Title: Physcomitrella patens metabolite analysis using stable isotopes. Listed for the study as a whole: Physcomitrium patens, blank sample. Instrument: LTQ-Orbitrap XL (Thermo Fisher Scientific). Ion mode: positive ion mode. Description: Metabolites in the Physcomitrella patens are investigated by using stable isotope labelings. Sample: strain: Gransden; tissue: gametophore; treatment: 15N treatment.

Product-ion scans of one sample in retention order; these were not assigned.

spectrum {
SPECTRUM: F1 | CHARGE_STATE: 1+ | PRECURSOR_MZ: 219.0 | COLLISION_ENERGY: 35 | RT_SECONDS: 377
peak_mz | relative abundance
100.9 | 1000
157.0 | 171
175.0 | 34
}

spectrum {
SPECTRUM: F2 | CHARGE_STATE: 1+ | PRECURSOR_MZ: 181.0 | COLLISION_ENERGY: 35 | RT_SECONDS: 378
peak_mz | relative abundance
62.1 | 23
63.0 | 359
136.2 | 176
137.0 | 1000
138.0 | 27
}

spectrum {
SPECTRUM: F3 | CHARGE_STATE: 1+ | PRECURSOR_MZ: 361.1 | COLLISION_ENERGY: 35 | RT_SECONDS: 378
peak_mz | relative abundance
137.0 | 40
181.1 | 1000
}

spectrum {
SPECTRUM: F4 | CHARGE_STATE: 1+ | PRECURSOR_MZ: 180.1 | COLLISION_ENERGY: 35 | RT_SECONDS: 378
peak_mz | relative abundance
62.0 | 225
63.1 | 174
134.0 | 71
136.0 | 1000
137.1 | 316
162.1 | 29
}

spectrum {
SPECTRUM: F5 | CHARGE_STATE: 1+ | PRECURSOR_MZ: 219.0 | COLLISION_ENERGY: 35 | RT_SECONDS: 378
peak_mz | relative abundance
101.0 | 1000
157.0 | 172
175.0 | 33
}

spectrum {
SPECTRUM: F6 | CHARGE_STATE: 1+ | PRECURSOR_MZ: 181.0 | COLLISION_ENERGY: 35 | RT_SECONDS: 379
peak_mz | relative abundance
62.2 | 28
63.0 | 297
136.0 | 131
137.0 | 1000
138.1 | 20
}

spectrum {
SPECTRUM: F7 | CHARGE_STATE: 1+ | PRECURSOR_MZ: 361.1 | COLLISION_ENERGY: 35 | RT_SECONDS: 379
peak_mz | relative abundance
137.1 | 41
181.0 | 1000
}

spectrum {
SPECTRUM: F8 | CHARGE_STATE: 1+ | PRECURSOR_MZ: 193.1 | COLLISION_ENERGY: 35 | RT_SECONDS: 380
peak_mz | relative abundance
63.0 | 195
147.1 | 34
175.1 | 1000
}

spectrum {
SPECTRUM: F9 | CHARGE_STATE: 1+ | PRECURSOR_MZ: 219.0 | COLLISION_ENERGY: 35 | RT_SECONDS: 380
peak_mz | relative abundance
101.0 | 1000
157.0 | 192
174.9 | 31
}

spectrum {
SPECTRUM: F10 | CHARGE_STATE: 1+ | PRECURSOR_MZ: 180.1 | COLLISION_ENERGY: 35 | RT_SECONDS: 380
peak_mz | relative abundance
62.0 | 240
63.0 | 165
91.8 | 21
134.0 | 194
136.0 | 1000
137.0 | 351
162.2 | 27
}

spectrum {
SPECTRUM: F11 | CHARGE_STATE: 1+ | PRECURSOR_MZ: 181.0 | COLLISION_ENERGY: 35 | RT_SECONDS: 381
peak_mz | relative abundance
62.0 | 26
63.0 | 352
136.2 | 167
137.1 | 1000
138.0 | 21
}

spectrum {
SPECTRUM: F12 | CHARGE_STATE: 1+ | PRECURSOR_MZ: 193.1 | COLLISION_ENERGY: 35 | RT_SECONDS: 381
peak_mz | relative abundance
63.0 | 211
147.1 | 23
175.1 | 1000
}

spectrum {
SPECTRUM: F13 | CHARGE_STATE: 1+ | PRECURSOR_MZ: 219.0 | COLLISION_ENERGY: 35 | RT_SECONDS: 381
peak_mz | relative abundance
101.0 | 1000
157.1 | 178
173.2 | 24
175.0 | 38
201.1 | 23
}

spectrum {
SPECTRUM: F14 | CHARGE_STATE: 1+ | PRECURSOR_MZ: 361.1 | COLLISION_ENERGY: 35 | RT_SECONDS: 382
peak_mz | relative abundance
137.2 | 46
181.0 | 1000
324.9 | 34
}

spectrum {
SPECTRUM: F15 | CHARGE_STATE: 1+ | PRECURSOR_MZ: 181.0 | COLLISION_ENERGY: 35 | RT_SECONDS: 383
peak_mz | relative abundance
62.1 | 28
63.0 | 333
136.3 | 192
137.0 | 1000
138.1 | 25
}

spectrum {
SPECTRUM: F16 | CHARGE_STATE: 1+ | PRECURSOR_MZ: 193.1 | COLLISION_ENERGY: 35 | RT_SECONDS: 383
peak_mz | relative abundance
63.0 | 212
175.1 | 1000
}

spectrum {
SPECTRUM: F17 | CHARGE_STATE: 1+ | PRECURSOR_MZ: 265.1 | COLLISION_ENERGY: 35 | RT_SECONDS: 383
peak_mz | relative abundance
89.0 | 22
122.1 | 1000
135.1 | 367
144.1 | 525
149.1 | 161
156.1 | 38
247.1 | 104
}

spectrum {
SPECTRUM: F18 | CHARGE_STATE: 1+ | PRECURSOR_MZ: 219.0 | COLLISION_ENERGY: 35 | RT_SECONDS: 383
peak_mz | relative abundance
101.0 | 1000
157.0 | 172
173.1 | 38
174.9 | 42
201.0 | 39
}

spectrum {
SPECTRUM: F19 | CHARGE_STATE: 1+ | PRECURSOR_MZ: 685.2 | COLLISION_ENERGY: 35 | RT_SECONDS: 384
peak_mz | relative abundance
324.2 | 84
324.9 | 715
386.6 | 61
486.3 | 97
487.0 | 181
503.4 | 81
504.1 | 199
504.8 | 1000
522.8 | 65
566.7 | 163
}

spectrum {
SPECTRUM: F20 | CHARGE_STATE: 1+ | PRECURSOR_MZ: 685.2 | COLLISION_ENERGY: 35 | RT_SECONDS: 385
peak_mz | relative abundance
288.9 | 40
324.3 | 117
325.0 | 479
387.0 | 95
486.9 | 205
503.5 | 56
504.6 | 1000
522.6 | 40
566.6 | 175
667.1 | 68
}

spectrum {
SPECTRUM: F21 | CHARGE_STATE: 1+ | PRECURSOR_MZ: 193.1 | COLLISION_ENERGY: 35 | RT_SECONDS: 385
peak_mz | relative abundance
63.0 | 206
129.0 | 21
131.0 | 22
147.0 | 37
157.1 | 21
175.1 | 1000
}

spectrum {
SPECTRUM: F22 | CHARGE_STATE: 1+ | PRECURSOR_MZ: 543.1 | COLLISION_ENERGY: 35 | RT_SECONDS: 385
peak_mz | relative abundance
233.2 | 45
363.0 | 993
381.2 | 1000
498.0 | 35
499.2 | 212
524.4 | 22
525.4 | 24
}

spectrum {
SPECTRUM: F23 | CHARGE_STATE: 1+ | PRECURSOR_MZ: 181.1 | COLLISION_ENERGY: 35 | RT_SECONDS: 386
peak_mz | relative abundance
63.0 | 331
136.9 | 1000
138.0 | 23
}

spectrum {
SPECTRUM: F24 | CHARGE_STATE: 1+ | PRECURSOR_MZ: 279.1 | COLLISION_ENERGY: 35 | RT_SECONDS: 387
peak_mz | relative abundance
131.1 | 293
149.1 | 1000
261.1 | 32
}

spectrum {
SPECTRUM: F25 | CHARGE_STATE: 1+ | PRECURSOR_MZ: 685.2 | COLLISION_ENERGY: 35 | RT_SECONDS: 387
peak_mz | relative abundance
324.3 | 95
325.0 | 428
386.9 | 69
486.4 | 113
487.2 | 68
503.9 | 237
504.8 | 1000
522.3 | 76
566.3 | 71
566.9 | 112
}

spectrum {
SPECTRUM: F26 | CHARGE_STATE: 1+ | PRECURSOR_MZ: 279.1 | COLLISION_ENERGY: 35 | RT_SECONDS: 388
peak_mz | relative abundance
85.0 | 25
130.2 | 25
131.1 | 335
148.2 | 114
149.0 | 1000
150.1 | 51
261.1 | 29
}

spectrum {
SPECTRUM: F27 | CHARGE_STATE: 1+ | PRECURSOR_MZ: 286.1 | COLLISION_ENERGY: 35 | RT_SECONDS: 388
peak_mz | relative abundance
124.0 | 1000
}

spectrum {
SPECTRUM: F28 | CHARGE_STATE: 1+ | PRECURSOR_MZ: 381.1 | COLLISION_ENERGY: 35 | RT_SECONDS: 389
peak_mz | relative abundance
201.1 | 829
219.0 | 1000
363.1 | 183
}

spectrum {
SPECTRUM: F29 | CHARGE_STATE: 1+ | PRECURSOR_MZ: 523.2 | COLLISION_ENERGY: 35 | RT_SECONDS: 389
peak_mz | relative abundance
181.0 | 1000
324.8 | 86
342.8 | 36
360.2 | 25
486.7 | 21
}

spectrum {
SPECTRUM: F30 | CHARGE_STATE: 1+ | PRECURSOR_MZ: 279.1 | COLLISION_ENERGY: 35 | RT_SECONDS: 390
peak_mz | relative abundance
85.0 | 23
131.0 | 362
132.1 | 22
148.1 | 83
149.0 | 1000
150.1 | 47
261.1 | 29
}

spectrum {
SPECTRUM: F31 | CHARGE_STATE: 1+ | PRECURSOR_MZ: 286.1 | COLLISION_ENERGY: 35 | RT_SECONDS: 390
peak_mz | relative abundance
124.0 | 1000
}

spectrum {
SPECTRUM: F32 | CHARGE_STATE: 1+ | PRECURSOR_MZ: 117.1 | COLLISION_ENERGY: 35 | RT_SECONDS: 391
peak_mz | relative abundance
71.0 | 1000
75.0 | 28
}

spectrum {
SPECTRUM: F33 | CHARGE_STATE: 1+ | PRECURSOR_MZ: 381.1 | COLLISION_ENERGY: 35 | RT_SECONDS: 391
peak_mz | relative abundance
197.1 | 26
201.1 | 1000
210.1 | 26
219.1 | 803
246.9 | 29
335.5 | 36
}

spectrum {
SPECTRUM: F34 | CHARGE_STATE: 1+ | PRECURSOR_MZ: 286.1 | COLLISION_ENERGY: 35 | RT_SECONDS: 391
peak_mz | relative abundance
124.0 | 1000
125.0 | 203
}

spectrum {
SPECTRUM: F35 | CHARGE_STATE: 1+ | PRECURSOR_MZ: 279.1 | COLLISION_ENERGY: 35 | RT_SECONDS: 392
peak_mz | relative abundance
131.0 | 294
149.1 | 1000
261.1 | 24
}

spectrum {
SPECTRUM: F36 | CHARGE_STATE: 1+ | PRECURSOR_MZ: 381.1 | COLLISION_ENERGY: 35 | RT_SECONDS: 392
peak_mz | relative abundance
186.1 | 112
201.1 | 1000
210.3 | 31
219.1 | 944
335.8 | 24
}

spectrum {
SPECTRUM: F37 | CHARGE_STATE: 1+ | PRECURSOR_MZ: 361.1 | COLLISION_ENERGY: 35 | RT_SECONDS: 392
peak_mz | relative abundance
199.2 | 80
276.6 | 61
288.9 | 134
306.7 | 111
323.9 | 136
324.9 | 1000
325.8 | 78
342.2 | 167
342.9 | 883
343.9 | 65
}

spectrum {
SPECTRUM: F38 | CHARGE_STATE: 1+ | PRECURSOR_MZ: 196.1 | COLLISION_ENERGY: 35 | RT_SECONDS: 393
peak_mz | relative abundance
70.0 | 59
100.0 | 1000
101.0 | 61
108.1 | 333
109.0 | 30
114.1 | 536
134.1 | 43
152.0 | 476
178.1 | 73
196.0 | 30
}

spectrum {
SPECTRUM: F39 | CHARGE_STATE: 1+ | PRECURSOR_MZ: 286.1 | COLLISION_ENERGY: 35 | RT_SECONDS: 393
peak_mz | relative abundance
124.0 | 1000
}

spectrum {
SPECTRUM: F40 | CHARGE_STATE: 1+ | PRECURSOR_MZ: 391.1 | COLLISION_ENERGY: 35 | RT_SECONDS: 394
peak_mz | relative abundance
196.1 | 1000
}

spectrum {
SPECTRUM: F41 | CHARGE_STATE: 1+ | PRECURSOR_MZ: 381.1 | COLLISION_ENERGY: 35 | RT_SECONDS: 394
peak_mz | relative abundance
138.1 | 24
186.1 | 81
196.1 | 22
201.1 | 718
219.1 | 1000
315.2 | 27
362.7 | 30
363.3 | 39
}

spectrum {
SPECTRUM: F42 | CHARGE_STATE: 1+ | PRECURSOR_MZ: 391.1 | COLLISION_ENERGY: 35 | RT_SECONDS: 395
peak_mz | relative abundance
196.1 | 1000
}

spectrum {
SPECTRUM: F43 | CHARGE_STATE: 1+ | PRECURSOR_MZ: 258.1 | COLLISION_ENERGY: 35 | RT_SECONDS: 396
peak_mz | relative abundance
196.1 | 1000
}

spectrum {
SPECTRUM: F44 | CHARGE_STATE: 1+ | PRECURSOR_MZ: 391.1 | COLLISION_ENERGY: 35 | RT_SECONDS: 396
peak_mz | relative abundance
196.1 | 1000
197.1 | 387
}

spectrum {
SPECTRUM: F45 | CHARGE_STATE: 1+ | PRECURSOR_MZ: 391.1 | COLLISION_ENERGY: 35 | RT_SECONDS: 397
peak_mz | relative abundance
196.1 | 1000
197.1 | 58
}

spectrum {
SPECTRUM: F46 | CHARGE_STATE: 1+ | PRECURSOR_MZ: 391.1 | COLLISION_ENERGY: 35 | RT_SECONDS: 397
peak_mz | relative abundance
196.1 | 1000
197.1 | 902
}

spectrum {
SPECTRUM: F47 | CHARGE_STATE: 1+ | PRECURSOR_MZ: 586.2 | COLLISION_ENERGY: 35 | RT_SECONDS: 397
peak_mz | relative abundance
196.2 | 69
391.1 | 1000
}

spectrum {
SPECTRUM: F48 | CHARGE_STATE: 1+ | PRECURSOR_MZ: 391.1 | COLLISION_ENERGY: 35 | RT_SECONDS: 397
peak_mz | relative abundance
196.1 | 1000
197.1 | 155
198.1 | 913
}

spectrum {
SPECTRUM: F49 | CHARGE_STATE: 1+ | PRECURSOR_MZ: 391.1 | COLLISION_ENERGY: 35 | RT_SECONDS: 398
peak_mz | relative abundance
196.1 | 1000
197.2 | 42
}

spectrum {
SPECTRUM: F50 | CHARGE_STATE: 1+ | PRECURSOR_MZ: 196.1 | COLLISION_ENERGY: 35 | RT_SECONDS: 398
peak_mz | relative abundance
70.0 | 58
88.0 | 37
100.0 | 1000
108.1 | 280
114.0 | 562
134.1 | 73
152.1 | 477
178.2 | 56
}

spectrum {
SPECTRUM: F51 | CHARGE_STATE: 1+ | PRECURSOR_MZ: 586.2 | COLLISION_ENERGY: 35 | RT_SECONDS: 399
peak_mz | relative abundance
196.1 | 72
391.0 | 1000
}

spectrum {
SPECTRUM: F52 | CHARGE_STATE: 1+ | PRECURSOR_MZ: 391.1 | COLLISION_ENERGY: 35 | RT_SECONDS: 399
peak_mz | relative abundance
196.1 | 1000
197.1 | 803
}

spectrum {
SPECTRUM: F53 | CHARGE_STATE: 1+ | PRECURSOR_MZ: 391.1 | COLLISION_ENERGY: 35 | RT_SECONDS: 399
peak_mz | relative abundance
196.1 | 1000
197.3 | 252
198.1 | 802
}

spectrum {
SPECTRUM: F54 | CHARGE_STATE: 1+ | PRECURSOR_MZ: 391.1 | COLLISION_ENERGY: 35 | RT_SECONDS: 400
peak_mz | relative abundance
196.1 | 1000
197.1 | 38
}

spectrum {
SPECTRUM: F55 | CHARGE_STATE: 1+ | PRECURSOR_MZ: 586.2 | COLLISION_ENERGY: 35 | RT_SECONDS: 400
peak_mz | relative abundance
196.1 | 91
390.5 | 116
391.2 | 1000
}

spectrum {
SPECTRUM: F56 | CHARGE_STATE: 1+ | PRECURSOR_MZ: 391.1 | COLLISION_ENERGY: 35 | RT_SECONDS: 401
peak_mz | relative abundance
196.0 | 1000
197.1 | 306
}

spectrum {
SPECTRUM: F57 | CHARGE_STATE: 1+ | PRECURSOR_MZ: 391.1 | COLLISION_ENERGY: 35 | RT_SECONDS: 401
peak_mz | relative abundance
196.1 | 1000
197.1 | 212
198.1 | 814
}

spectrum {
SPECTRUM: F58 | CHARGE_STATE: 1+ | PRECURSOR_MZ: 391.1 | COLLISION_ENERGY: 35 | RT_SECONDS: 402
peak_mz | relative abundance
196.1 | 1000
197.1 | 37
}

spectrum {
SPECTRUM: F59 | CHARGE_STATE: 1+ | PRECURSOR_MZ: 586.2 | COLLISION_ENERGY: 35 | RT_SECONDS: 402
peak_mz | relative abundance
196.1 | 88
391.0 | 1000
}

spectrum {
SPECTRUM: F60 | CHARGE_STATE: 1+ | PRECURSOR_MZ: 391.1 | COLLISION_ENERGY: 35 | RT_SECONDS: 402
peak_mz | relative abundance
196.0 | 1000
197.1 | 672
}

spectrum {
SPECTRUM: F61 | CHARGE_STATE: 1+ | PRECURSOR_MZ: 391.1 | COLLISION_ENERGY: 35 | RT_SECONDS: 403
peak_mz | relative abundance
196.1 | 1000
197.2 | 325
198.1 | 715
}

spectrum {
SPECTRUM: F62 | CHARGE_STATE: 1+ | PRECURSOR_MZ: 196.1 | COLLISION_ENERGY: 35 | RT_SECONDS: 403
peak_mz | relative abundance
70.1 | 74
88.1 | 38
100.0 | 1000
101.0 | 50
107.9 | 264
114.1 | 579
115.1 | 40
134.1 | 63
152.0 | 416
178.1 | 63
}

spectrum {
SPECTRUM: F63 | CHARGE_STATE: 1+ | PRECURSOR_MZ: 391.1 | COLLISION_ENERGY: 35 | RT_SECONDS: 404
peak_mz | relative abundance
196.1 | 1000
}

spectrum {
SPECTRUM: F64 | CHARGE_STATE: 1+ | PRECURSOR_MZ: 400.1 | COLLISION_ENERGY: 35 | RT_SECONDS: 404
peak_mz | relative abundance
141.1 | 34
187.1 | 131
196.2 | 32
205.1 | 1000
}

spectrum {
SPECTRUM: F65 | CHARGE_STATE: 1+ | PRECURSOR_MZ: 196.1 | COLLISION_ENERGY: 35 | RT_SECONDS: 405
peak_mz | relative abundance
70.0 | 66
88.1 | 35
100.1 | 1000
101.0 | 47
108.0 | 286
114.0 | 525
134.0 | 57
152.1 | 444
153.1 | 35
178.2 | 89
}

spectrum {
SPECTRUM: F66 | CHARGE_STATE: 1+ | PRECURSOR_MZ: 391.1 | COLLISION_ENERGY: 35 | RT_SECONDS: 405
peak_mz | relative abundance
196.1 | 1000
}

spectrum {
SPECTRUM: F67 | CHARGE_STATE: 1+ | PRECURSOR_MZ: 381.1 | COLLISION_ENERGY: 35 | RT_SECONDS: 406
peak_mz | relative abundance
122.1 | 50
149.0 | 52
185.2 | 55
186.1 | 534
201.1 | 566
219.1 | 1000
247.2 | 58
260.1 | 62
319.2 | 115
363.2 | 250
}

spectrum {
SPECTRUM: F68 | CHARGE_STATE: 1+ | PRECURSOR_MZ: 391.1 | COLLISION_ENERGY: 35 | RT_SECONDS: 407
peak_mz | relative abundance
196.1 | 1000
}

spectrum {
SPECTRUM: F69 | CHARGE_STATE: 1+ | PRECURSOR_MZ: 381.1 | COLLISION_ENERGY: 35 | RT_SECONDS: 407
peak_mz | relative abundance
149.1 | 75
186.2 | 612
201.0 | 1000
219.0 | 870
232.9 | 69
251.1 | 117
319.2 | 98
345.2 | 191
362.7 | 151
363.3 | 526
}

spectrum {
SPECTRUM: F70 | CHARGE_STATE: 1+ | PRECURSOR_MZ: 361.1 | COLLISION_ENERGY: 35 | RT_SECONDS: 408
peak_mz | relative abundance
180.9 | 88
199.1 | 77
288.9 | 146
306.9 | 118
324.2 | 262
324.8 | 1000
325.8 | 107
342.0 | 204
342.8 | 989
344.0 | 61
}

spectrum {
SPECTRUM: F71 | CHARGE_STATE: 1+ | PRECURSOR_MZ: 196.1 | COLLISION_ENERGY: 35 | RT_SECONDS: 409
peak_mz | relative abundance
70.1 | 99
100.0 | 1000
101.1 | 79
108.0 | 314
114.1 | 526
115.1 | 45
134.0 | 66
152.0 | 403
153.1 | 38
178.2 | 58
}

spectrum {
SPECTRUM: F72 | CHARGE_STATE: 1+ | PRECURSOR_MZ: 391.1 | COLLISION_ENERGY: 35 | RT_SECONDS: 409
peak_mz | relative abundance
196.1 | 1000
}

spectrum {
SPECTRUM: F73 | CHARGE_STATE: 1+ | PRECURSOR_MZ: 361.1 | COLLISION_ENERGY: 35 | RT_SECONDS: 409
peak_mz | relative abundance
181.0 | 80
199.1 | 71
289.0 | 102
306.8 | 113
323.8 | 86
324.8 | 1000
325.9 | 78
342.1 | 145
342.8 | 892
343.9 | 94
}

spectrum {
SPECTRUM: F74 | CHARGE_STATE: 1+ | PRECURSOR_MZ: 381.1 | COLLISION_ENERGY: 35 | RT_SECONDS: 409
peak_mz | relative abundance
149.1 | 97
186.2 | 322
201.1 | 966
219.1 | 1000
247.2 | 222
263.2 | 84
319.3 | 169
345.0 | 252
362.7 | 188
363.3 | 826
}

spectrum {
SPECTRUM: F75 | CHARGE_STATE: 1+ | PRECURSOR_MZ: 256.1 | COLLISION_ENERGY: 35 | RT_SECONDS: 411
peak_mz | relative abundance
124.0 | 1000
}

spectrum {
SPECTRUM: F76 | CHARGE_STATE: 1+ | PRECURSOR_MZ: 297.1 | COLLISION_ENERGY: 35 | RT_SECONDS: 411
peak_mz | relative abundance
89.1 | 24
117.1 | 50
135.0 | 1000
167.0 | 46
177.1 | 60
239.1 | 23
261.1 | 50
279.1 | 129
}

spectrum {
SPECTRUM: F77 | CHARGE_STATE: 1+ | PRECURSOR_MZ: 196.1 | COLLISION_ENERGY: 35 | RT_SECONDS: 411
peak_mz | relative abundance
100.1 | 1000
}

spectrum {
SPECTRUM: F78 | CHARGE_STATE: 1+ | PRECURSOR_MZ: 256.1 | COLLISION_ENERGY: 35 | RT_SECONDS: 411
peak_mz | relative abundance
124.2 | 112
125.0 | 1000
}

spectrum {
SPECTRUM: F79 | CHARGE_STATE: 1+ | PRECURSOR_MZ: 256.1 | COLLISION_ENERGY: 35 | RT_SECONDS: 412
peak_mz | relative abundance
124.0 | 1000
125.0 | 503
}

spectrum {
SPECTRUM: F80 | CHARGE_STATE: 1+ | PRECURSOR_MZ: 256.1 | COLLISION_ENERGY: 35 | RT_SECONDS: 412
peak_mz | relative abundance
124.1 | 78
125.1 | 1000
}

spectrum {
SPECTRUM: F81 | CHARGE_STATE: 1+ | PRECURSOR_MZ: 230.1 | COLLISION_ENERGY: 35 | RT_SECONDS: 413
peak_mz | relative abundance
127.0 | 47
186.1 | 1000
}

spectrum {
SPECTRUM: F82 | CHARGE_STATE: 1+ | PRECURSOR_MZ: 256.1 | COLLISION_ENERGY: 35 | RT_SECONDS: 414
peak_mz | relative abundance
124.1 | 1000
125.0 | 550
}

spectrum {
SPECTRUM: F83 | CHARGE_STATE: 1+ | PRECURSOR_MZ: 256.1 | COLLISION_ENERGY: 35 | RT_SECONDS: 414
peak_mz | relative abundance
124.1 | 79
125.1 | 1000
}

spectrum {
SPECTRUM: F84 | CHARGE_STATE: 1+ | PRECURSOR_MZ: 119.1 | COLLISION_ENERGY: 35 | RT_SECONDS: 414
peak_mz | relative abundance
73.0 | 1000
}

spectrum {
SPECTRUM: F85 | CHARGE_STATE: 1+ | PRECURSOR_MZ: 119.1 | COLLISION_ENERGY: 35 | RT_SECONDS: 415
peak_mz | relative abundance
72.2 | 96
73.0 | 1000
74.0 | 33
}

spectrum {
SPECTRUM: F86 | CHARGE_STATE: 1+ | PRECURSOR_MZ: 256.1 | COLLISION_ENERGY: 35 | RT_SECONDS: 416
peak_mz | relative abundance
124.1 | 1000
}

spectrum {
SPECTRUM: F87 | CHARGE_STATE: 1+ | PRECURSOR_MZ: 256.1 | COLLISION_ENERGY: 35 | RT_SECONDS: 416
peak_mz | relative abundance
124.2 | 116
125.0 | 1000
}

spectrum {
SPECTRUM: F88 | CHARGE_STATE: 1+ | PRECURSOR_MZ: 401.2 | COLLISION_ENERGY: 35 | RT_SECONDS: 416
peak_mz | relative abundance
119.0 | 1000
121.1 | 52
221.1 | 34
239.1 | 30
282.8 | 55
383.2 | 25
}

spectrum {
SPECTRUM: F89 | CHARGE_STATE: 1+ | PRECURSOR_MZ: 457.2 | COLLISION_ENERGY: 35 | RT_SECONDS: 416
peak_mz | relative abundance
141.1 | 87
177.0 | 1000
327.1 | 74
338.1 | 36
338.8 | 153
439.3 | 44
}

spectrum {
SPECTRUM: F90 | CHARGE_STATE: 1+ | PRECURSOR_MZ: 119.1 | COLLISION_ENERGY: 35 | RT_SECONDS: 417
peak_mz | relative abundance
72.0 | 58
73.0 | 1000
74.1 | 27
}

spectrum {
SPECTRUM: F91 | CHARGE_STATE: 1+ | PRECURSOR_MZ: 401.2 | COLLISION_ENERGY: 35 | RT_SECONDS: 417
peak_mz | relative abundance
119.0 | 1000
121.1 | 64
221.1 | 57
239.2 | 37
282.5 | 33
283.1 | 26
383.1 | 41
}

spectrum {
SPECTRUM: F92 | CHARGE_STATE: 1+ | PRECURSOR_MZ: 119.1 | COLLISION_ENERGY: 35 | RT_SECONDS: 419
peak_mz | relative abundance
72.2 | 89
73.1 | 1000
74.1 | 35
}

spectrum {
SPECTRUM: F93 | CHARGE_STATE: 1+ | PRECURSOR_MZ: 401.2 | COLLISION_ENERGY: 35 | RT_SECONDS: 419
peak_mz | relative abundance
119.0 | 1000
121.0 | 66
221.2 | 66
238.9 | 59
282.9 | 53
338.7 | 36
383.1 | 61
}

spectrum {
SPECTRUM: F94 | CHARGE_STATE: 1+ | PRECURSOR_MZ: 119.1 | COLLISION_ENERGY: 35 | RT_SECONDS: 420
peak_mz | relative abundance
72.1 | 66
73.0 | 1000
74.1 | 30
}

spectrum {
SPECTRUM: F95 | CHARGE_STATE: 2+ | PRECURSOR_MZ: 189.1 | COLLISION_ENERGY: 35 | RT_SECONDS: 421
peak_mz | relative abundance
143.1 | 83
157.1 | 1000
157.7 | 22
171.1 | 23
180.1 | 453
}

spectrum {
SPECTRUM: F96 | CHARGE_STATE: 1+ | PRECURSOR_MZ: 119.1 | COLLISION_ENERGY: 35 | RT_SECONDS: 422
peak_mz | relative abundance
72.2 | 62
73.0 | 1000
74.0 | 22
}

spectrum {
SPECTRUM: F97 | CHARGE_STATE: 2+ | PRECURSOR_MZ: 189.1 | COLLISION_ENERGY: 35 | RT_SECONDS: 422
peak_mz | relative abundance
143.0 | 76
157.1 | 1000
180.1 | 430
}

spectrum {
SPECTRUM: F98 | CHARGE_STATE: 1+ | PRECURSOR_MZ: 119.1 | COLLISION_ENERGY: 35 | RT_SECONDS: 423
peak_mz | relative abundance
72.2 | 92
73.0 | 1000
74.1 | 24
}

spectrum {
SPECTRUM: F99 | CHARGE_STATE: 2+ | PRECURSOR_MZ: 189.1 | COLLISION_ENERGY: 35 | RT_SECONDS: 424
peak_mz | relative abundance
143.0 | 65
157.1 | 1000
180.1 | 333
}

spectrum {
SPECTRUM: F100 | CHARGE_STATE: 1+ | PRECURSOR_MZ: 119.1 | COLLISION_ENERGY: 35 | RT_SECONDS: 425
peak_mz | relative abundance
72.2 | 86
73.1 | 1000
74.1 | 25
}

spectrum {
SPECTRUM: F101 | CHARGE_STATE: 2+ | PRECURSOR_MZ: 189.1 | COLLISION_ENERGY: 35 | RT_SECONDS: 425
peak_mz | relative abundance
143.1 | 75
157.0 | 1000
171.1 | 21
180.0 | 446
}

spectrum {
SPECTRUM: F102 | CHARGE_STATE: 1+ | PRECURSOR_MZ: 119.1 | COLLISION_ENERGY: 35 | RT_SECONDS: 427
peak_mz | relative abundance
72.1 | 62
73.0 | 1000
74.1 | 32
}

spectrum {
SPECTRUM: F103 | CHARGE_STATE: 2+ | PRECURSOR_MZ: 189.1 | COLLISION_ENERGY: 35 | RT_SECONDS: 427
peak_mz | relative abundance
143.1 | 74
157.0 | 1000
157.6 | 29
171.1 | 26
180.0 | 428
}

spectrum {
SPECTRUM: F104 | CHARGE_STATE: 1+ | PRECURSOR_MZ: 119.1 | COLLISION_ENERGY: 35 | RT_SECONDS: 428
peak_mz | relative abundance
72.2 | 72
73.1 | 1000
74.1 | 37
}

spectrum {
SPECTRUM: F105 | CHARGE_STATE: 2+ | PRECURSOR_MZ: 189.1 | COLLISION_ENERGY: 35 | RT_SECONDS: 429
peak_mz | relative abundance
143.0 | 61
157.2 | 1000
171.0 | 21
180.0 | 305
}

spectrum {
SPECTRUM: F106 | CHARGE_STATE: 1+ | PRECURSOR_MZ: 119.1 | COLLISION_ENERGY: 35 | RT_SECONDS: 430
peak_mz | relative abundance
72.2 | 76
73.1 | 1000
74.0 | 24
}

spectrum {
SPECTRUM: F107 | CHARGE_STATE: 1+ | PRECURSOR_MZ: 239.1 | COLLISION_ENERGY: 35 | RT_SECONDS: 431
peak_mz | relative abundance
203.2 | 235
221.0 | 1000
}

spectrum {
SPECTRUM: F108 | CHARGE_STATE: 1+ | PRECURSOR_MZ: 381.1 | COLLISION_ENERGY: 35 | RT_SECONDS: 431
peak_mz | relative abundance
187.0 | 266
201.1 | 223
205.1 | 139
219.1 | 244
233.1 | 142
251.0 | 1000
253.2 | 101
337.2 | 86
362.2 | 77
363.1 | 442
}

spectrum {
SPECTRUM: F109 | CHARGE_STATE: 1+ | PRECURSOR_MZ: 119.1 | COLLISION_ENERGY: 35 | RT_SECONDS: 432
peak_mz | relative abundance
72.0 | 62
73.0 | 1000
74.1 | 38
}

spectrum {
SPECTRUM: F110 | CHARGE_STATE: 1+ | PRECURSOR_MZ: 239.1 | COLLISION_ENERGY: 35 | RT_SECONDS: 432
peak_mz | relative abundance
203.1 | 235
221.0 | 1000
}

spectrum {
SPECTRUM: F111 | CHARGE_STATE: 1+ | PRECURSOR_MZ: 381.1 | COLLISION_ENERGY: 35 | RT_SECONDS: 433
peak_mz | relative abundance
187.0 | 314
201.1 | 250
205.2 | 138
219.0 | 288
233.1 | 192
250.2 | 126
251.0 | 1000
253.1 | 197
345.2 | 133
363.1 | 644
}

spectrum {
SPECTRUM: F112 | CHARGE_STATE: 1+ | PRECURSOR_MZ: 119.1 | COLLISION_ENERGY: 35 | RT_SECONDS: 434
peak_mz | relative abundance
72.1 | 79
73.1 | 1000
74.1 | 26
}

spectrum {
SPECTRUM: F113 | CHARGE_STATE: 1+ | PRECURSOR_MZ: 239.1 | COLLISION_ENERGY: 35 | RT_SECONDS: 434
peak_mz | relative abundance
203.0 | 237
221.1 | 1000
}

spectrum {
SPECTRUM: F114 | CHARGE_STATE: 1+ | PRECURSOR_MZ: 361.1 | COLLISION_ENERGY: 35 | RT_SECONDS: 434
peak_mz | relative abundance
180.9 | 73
189.4 | 76
199.1 | 142
288.8 | 136
306.7 | 138
324.1 | 166
324.9 | 990
342.2 | 289
343.0 | 1000
343.9 | 97
}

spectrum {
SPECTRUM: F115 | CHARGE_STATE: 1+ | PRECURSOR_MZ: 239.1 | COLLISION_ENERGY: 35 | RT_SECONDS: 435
peak_mz | relative abundance
121.1 | 22
181.1 | 26
202.1 | 35
203.1 | 275
204.2 | 25
220.0 | 120
221.1 | 1000
222.1 | 86
}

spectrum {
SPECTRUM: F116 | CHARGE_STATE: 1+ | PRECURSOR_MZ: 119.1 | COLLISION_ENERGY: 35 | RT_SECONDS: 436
peak_mz | relative abundance
73.1 | 1000
}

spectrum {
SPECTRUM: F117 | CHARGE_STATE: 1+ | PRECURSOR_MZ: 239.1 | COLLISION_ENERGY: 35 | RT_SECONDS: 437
peak_mz | relative abundance
121.0 | 22
181.0 | 25
202.9 | 308
204.1 | 30
220.2 | 165
221.1 | 1000
222.0 | 107
}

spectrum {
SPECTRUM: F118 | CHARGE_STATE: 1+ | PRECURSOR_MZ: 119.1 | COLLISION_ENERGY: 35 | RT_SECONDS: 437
peak_mz | relative abundance
73.1 | 1000
}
